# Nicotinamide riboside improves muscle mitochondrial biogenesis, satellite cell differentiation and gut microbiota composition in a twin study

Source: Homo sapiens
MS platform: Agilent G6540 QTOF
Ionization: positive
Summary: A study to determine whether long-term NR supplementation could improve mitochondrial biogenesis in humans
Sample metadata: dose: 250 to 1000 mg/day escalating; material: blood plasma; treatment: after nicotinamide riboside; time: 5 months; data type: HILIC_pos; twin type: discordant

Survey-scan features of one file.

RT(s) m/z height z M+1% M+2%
25 515.415 1.2e6 1 32 9
25 532.441 1.1e6 1 32 9
25 663.457 9.4e5 1 42 10
25 537.396 5.4e4 1 32 10
25 604.462 5.4e4 1 35 10
25 553.370 2.5e4 1 36 17
25 329.216 1.9e4 1 19 -
25 707.493 1.3e4 - - -
25 560.467 1.1e4 - - -
25 708.503 9.8e3 - - -
25 607.392 8.8e3 - - -
25 750.409 8.1e3 - - -
25 721.510 7.5e3 1 54 -
25 546.456 5.8e3 - - -
25 143.017 3.5e3 - - -
25 587.437 3.4e3 1 39 -
25 501.397 2.4e3 - - -
26 431.180 4.4e4 1 30 -
26 531.409 4.1e4 - - -
26 553.437 2.6e4 1 24 -
26 637.307 2.2e4 - - -
26 654.333 2.1e4 1 40 -
26 621.312 1.9e4 - - -
26 647.460 1.2e4 1 49 -
26 473.319 1.2e4 - - -
26 550.417 8.7e3 - - -
26 566.412 8.7e3 - - -
26 565.406 7.2e3 - - -
26 571.450 6.1e3 - - -
26 567.418 6.0e3 - - -
27 338.343 2.0e5 1 23 3
27 551.425 3.1e4 - - -
27 430.379 3.1e4 1 39 -
27 429.373 2.0e4 - - -
27 244.191 2.0e4 - - -
27 742.401 1.5e4 1 43 -
27 369.352 1.5e4 - - -
27 549.411 6.7e3 - - -
27 728.386 6.5e3 - - -
27 445.368 4.7e3 - - -
27 618.343 3.6e3 - - -
27 366.374 2.6e3 - - -
27 585.272 1.5e6 1 35 7
27 640.318 1.4e5 1 29 7
27 584.263 9.6e4 - - -
27 299.140 9.6e4 1 17 -
27 281.248 8.0e4 1 17 -
27 577.483 7.6e4 1 36 -
27 816.423 7.0e4 1 35 12
27 392.192 5.3e4 1 21 -
27 622.308 4.6e4 1 32 17
27 226.181 4.3e4 - - -
27 228.196 4.2e4 1 13 -
27 299.258 3.8e4 1 23 -
27 579.497 3.6e4 1 32 14
27 595.494 3.2e4 1 37 -
27 575.467 3.1e4 1 40 -
27 279.232 2.4e4 1 21 -
27 714.369 1.6e4 1 39 -
27 581.240 1.6e4 1 50 -
27 595.307 1.5e4 1 32 -
27 593.478 1.3e4 1 38 -
27 312.159 1.2e4 1 26 -
27 583.255 1.2e4 - - -
27 436.219 1.2e4 1 25 -
27 589.226 1.0e4 - - -
27 177.055 1.0e4 - - -
27 223.097 9.3e3 - - -
27 573.252 8.7e3 - - -
27 336.324 8.2e3 1 24 -
27 591.462 8.0e3 - - -
27 573.453 7.9e3 - - -
27 557.456 7.8e3 - - -
27 635.465 7.5e3 - - -
27 524.273 7.5e3 - - -
27 386.218 7.2e3 - - -
27 208.170 6.7e3 - - -
27 450.234 6.3e3 - - -
27 888.445 5.5e3 - - -
27 430.243 5.3e3 - - -
27 263.237 5.3e3 - - -
27 399.251 5.3e3 - - -
27 475.298 5.2e3 1 31 -
27 694.331 5.2e3 - - -
27 283.108 5.2e3 - - -
27 562.491 5.2e3 - - -
27 269.226 5.0e3 - - -
27 712.339 4.9e3 - - -
27 551.270 4.9e3 - - -
27 315.253 4.6e3 - - -
27 405.371 4.5e3 - - -
27 352.321 4.0e3 - - -
27 401.268 4.0e3 - - -
27 277.216 3.6e3 - - -
27 495.403 3.5e3 - - -
27 639.190 3.4e3 3 178 -
27 149.023 3.2e3 - - -
27 870.433 3.0e3 - - -
27 589.447 3.0e3 - - -
27 908.519 2.9e3 - - -
27 607.254 2.9e3 - - -
27 567.460 2.7e3 - - -
27 354.337 2.7e3 - - -
27 492.322 2.7e3 - - -
27 342.193 2.6e3 - - -
27 896.296 2.6e3 - - -
27 611.497 2.5e3 - - -
27 251.201 2.4e3 - - -
28 568.297 2.2e6 1 27 6
28 286.145 2.7e5 1 17 2
28 320.171 8.5e4 1 16 -
28 521.420 2.1e4 1 32 -
28 424.363 1.7e4 1 25 -
28 619.492 1.2e4 1 40 -
28 597.507 1.1e4 - - -
28 297.243 1.1e4 1 21 -
28 380.337 1.1e4 1 27 -
28 295.227 9.6e3 1 26 -
28 469.390 9.4e3 1 30 -
28 641.546 9.3e3 1 45 -
28 556.296 8.0e3 - - -
28 617.475 7.5e3 1 40 -
28 496.420 7.2e3 1 35 -
28 198.186 5.8e3 - - -
28 99.044 5.4e3 - - -
28 708.416 5.3e3 - - -
28 523.435 5.3e3 1 46 -
28 496.275 5.1e3 - - -
28 539.429 4.8e3 - - -
28 326.305 4.5e3 - - -
28 313.238 3.7e3 - - -
28 1036.567 3.7e3 - - -
28 225.186 3.6e3 - - -
28 573.333 3.3e3 - - -
28 363.311 3.1e3 - - -
28 503.407 3.0e3 - - -
28 303.145 2.9e3 - - -
28 201.055 2.9e3 - - -
28 623.227 2.8e3 - - -
28 468.389 1.5e4 - - -
28 183.078 1.5e4 - - -
28 415.212 1.4e4 1 34 -
28 512.416 1.2e4 1 31 -
28 315.135 1.0e4 - - -
28 432.239 8.8e3 - - -
28 556.442 8.7e3 - - -
28 324.202 8.6e3 1 21 -
28 836.463 7.6e3 - - -
28 494.565 7.5e3 - - -
28 315.195 6.5e3 - - -
28 540.445 5.7e3 1 54 -
28 698.359 4.8e3 - - -
28 158.154 4.8e3 - - -
28 584.474 3.9e3 - - -
28 540.301 3.5e3 - - -
28 316.133 2.6e3 - - -
29 387.193 7.4e4 1 20 -
29 200.165 1.6e4 - - -
29 636.358 1.5e4 1 33 -
29 431.316 1.4e4 1 35 -
29 431.232 1.1e4 - - -
29 109.101 6.3e3 - - -
29 508.311 6.3e3 - - -
29 764.408 6.1e3 - - -
29 760.431 4.8e3 - - -
29 127.111 4.5e3 - - -
29 804.457 4.5e3 - - -
29 600.469 4.2e3 1 52 -
29 644.494 3.7e3 - - -
29 491.289 2.4e3 - - -
30 207.160 4.2e4 - - -
30 338.182 8.4e3 - - -
30 447.311 7.5e3 - - -
30 445.294 5.2e3 - - -
30 514.286 8.5e4 1 23 6
30 655.316 1.7e4 1 34 -
30 182.058 1.6e4 - - -
30 436.254 1.6e4 - - -
30 165.031 9.6e3 - - -
30 564.301 8.2e3 1 33 -
30 762.412 7.0e3 - - -
30 419.228 6.1e3 1 27 -
30 470.261 4.5e3 - - -
30 406.207 4.3e3 - - -
30 322.186 3.7e3 - - -
30 512.270 3.2e3 - - -
30 591.316 3.0e3 - - -
31 266.160 3.8e4 1 12 -
31 249.134 3.3e4 - - -
31 136.112 6.7e3 1 10 -
31 536.271 3.2e3 - - -
32 547.220 5.3e3 - - -
32 301.119 5.3e3 - - -
32 433.331 3.2e3 - - -
32 153.128 2.8e3 - - -
32 666.337 2.7e3 1 46 -
32 244.191 1.1e4 - - -
32 513.354 8.6e3 - - -
32 277.097 6.6e3 - - -
32 240.145 6.4e3 - - -
32 396.223 4.9e3 - - -
32 284.331 2.9e3 - - -
32 796.396 2.5e3 1 42 -
33 195.088 2.0e5 1 9 -
33 307.202 9.3e3 - - -
33 338.181 7.0e3 - - -
33 289.119 5.4e3 - - -
33 364.307 3.9e3 - - -
33 193.143 2.8e3 - - -
33 347.170 2.4e3 - - -
33 198.053 3.9e4 - - -
33 181.026 2.7e4 - - -
33 363.217 1.4e4 - - -
33 225.064 9.0e3 - - -
33 370.208 7.1e3 - - -
33 223.097 5.9e3 - - -
33 197.129 5.1e3 - - -
33 408.332 3.6e3 - - -
34 202.144 4.4e3 - - -
34 593.334 2.6e3 - - -
35 597.364 9.8e3 1 38 -
35 595.349 6.0e3 1 36 -
35 294.111 5.5e3 - - -
35 442.161 5.1e3 - - -
35 202.087 4.1e3 - - -
35 215.177 2.5e3 - - -
35 114.091 3.1e6 1 6 -
35 227.176 3.8e5 - - -
35 79.054 6.0e3 - - -
35 69.070 5.6e3 - - -
35 96.081 4.8e3 - - -
35 776.541 3.1e3 1 60 -
35 478.199 2.8e3 - - -
35 97.064 2.7e3 - - -
36 220.147 7.1e3 - - -
36 210.222 5.4e3 - - -
36 188.128 4.1e3 - - -
36 583.256 2.3e4 - - -
36 349.140 4.9e3 - - -
36 194.031 4.1e3 - - -
36 401.229 4.0e3 - - -
37 158.117 2.7e4 1 9 -
37 333.145 2.0e4 1 20 -
37 284.170 1.1e4 - - -
37 267.144 9.1e3 - - -
37 132.102 4.2e3 - - -
37 140.107 4.0e3 - - -
37 201.160 3.2e3 - - -
38 134.060 1.7e4 - - -
38 416.250 3.7e3 - - -
38 402.357 3.7e3 - - -
38 103.955 3.0e3 - - -
38 631.241 2.8e3 - - -
38 584.262 3.6e4 - - -
38 665.246 3.1e4 1 35 9
38 460.276 1.6e4 - - -
38 144.982 9.9e3 - - -
38 144.102 8.2e3 - - -
38 144.174 6.5e3 - - -
38 146.980 4.5e3 - - -
38 184.206 4.2e3 - - -
38 471.177 2.9e3 - - -
39 181.072 1.5e4 - - -
39 874.669 1.4e4 1 60 -
39 166.159 9.6e3 - - -
39 872.652 8.2e3 1 57 -
39 878.697 6.1e3 - - -
39 538.483 5.8e3 - - -
39 902.699 4.2e3 1 48 -
39 900.683 3.9e3 - - -
39 228.196 3.7e3 - - -
39 818.608 2.9e5 1 50 -
39 816.591 6.2e4 1 52 -
39 100.076 4.5e4 - - -
39 854.570 3.9e4 1 51 -
39 846.636 2.6e4 1 48 -
39 850.667 1.7e4 1 53 21
39 862.632 1.4e4 1 51 -
39 844.621 1.2e4 1 54 -
39 876.683 1.1e4 1 53 -
39 228.233 1.0e4 1 18 -
39 842.604 5.3e3 - - -
39 878.569 5.2e3 - - -
40 834.603 1.2e6 1 50 25
40 794.608 6.0e5 1 49 -
40 792.593 4.2e5 1 51 -
40 766.577 4.1e5 1 45 -
40 832.588 3.7e5 1 11 -
40 790.577 1.6e5 1 47 -
40 830.571 6.4e4 1 51 -
40 764.561 6.2e4 1 44 -
40 130.160 4.7e4 - - -
40 856.584 2.1e4 1 48 -
40 860.616 1.6e4 1 49 -
40 858.599 1.3e4 1 47 -
40 828.555 6.2e3 - - -
40 1584.168 5.6e3 - - -
40 1559.166 3.9e3 - - -
40 170.154 3.8e3 - - -
40 826.660 2.4e3 - - -
41 806.571 3.7e6 1 50 -
41 808.585 1.7e6 1 40 -
41 810.602 1.2e6 1 44 25
41 768.591 2.9e5 1 44 -
41 1576.165 2.8e4 1 70 -
41 782.569 2.4e6 1 46 -
41 784.584 1.6e6 1 41 -
41 780.554 8.1e5 1 48 -
41 1564.130 1.3e5 1 89 -
41 1592.160 1.1e5 1 70 56
41 742.574 8.2e4 1 43 -
41 1562.114 3.3e4 1 90 -
41 1550.149 1.4e4 1 76 101
41 428.372 6.6e3 - - -
41 1524.133 6.0e3 1 83 -
41 740.557 4.1e3 - - -
42 760.583 2.4e6 1 38 9
42 786.600 1.3e6 1 44 17
42 1542.145 2.0e5 1 73 90
42 1540.131 1.5e5 1 84 -
42 772.586 7.8e4 1 43 -
42 1538.114 4.5e4 1 89 -
42 184.074 3.0e4 1 6 -
42 426.358 2.8e4 1 26 -
42 754.539 2.0e4 1 48 -
42 1502.133 9.0e3 1 80 -
42 1531.152 8.9e3 - - -
42 1526.139 8.4e3 1 83 -
42 1529.152 6.1e3 - - -
42 125.000 5.6e3 - - -
42 1558.164 4.1e3 - - -
42 1500.127 3.9e3 1 87 -
42 716.557 3.5e3 1 46 -
43 758.570 5.8e6 1 46 -
43 756.555 3.4e5 1 43 -
43 732.555 2.8e5 1 40 23
43 1516.134 2.7e5 1 89 100
43 730.539 1.0e5 1 41 -
43 1514.116 3.4e4 1 83 -
43 195.123 2.9e4 1 9 -
43 1490.115 2.9e4 1 83 67
43 400.342 2.3e4 1 32 -
43 398.326 1.3e4 1 31 -
43 1488.101 1.1e4 1 80 -
43 718.567 8.8e3 1 43 -
43 388.254 6.0e3 - - -
43 1512.106 5.8e3 1 85 -
43 212.149 5.0e3 - - -
43 432.279 4.8e3 - - -
43 1464.099 4.3e3 1 71 -
43 721.560 4.2e3 - - -
43 344.228 4.0e3 - - -
43 300.202 3.5e3 - - -
43 476.306 2.7e3 - - -
43 370.296 1.1e5 1 23 -
43 185.129 4.5e4 1 12 -
43 706.539 3.6e4 1 40 9
43 358.295 3.1e4 1 18 -
43 372.310 2.9e4 1 21 -
43 776.565 1.2e4 - - -
43 704.524 1.1e4 1 46 -
43 678.508 8.5e3 1 36 9
43 394.295 5.0e3 1 31 -
43 396.310 4.3e3 - - -
43 416.316 4.1e3 - - -
43 1535.126 3.3e3 - - -
43 126.091 3.0e3 - - -
44 585.272 4.3e4 1 35 8
44 750.544 2.6e4 1 41 -
44 570.310 1.5e4 1 29 -
44 356.280 1.4e4 1 25 -
44 724.529 1.3e4 1 41 -
44 749.533 1.1e4 - - -
44 1342.834 1.0e4 1 87 76
44 392.281 6.4e3 - - -
44 151.096 6.4e3 - - -
44 1508.109 5.5e3 1 77 79
44 753.561 4.2e3 - - -
44 1368.845 3.3e3 - - -
44 168.124 2.6e3 - - -
44 1370.863 2.5e3 - - -
44 368.280 3.3e4 1 24 -
44 184.170 2.4e4 1 13 -
44 722.514 7.4e3 1 38 -
44 726.541 6.0e3 1 37 -
44 174.149 4.2e3 - - -
45 344.280 1.0e5 1 21 2
45 764.527 1.9e4 1 45 -
45 114.091 1.3e4 1 12 -
45 414.337 6.7e3 1 33 6
45 136.112 4.2e3 - - -
45 142.159 3.4e3 - - -
46 342.264 9.2e4 1 19 -
46 776.580 1.6e4 1 46 -
46 774.571 1.6e4 1 40 -
46 366.264 1.1e4 1 19 -
46 740.525 5.3e3 - - -
46 124.087 3.6e3 - - -
46 700.528 2.6e3 1 35 -
46 138.128 5.6e3 - - -
